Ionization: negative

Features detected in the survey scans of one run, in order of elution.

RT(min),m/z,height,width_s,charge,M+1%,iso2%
6.94,246.934,1.1e1,6,-,-,-
6.94,103.922,7.1e0,4,-,-,-
6.94,166.888,7.1e0,13,-,-,-
6.97,593.150,6.1e0,9,-,-,-
6.97,402.703,4.1e0,10,-,-,-
6.99,308.783,1.4e1,12,-,-,-
6.99,148.904,1.0e1,10,-,-,-
6.99,118.928,6.1e0,5,-,-,-
7.01,114.936,6.1e0,7,-,-,-
7.01,233.826,3.0e0,11,-,-,-
7.02,261.817,8.1e0,7,-,-,-
7.02,184.889,6.1e0,24,-,-,-
7.06,304.789,1.1e1,7,-,-,-
7.06,260.810,7.1e0,9,-,-,-
7.07,144.896,2.1e1,15,-,-,-
7.07,178.840,1.6e1,22,-,-,-
7.07,145.897,1.2e1,17,-,-,-
7.07,100.930,9.2e0,15,-,-,-
7.07,104.930,6.1e0,13,-,-,-
7.09,262.819,1.2e1,9,-,-,-
7.09,117.929,8.1e0,27,-,-,-
7.11,220.829,7.1e0,7,-,-,-
7.11,103.921,6.4e0,7,-,-,-
7.14,134.894,6.1e0,9,-,-,-
7.16,176.852,1.3e1,14,-,-,-
7.18,306.782,1.2e1,14,-,-,-
7.18,304.781,1.2e1,16,-,-,-
7.19,360.721,3.4e0,6,-,-,-
7.21,140.898,1.8e1,13,-,-,-
7.21,200.892,1.6e1,24,-,-,-
7.23,577.158,1.6e1,20,-,-,-
7.23,137.009,1.3e1,19,-,-,-
7.23,305.782,1.1e1,21,-,-,-
7.24,340.861,8.1e0,9,-,-,-
7.28,240.865,9.1e0,8,-,-,-
7.28,100.934,8.3e0,4,-,-,-
7.28,114.938,5.9e0,9,-,-,-
7.29,117.934,5.1e0,6,-,-,-
7.31,246.858,1.0e1,10,-,-,-
7.31,190.891,8.9e0,15,-,-,-
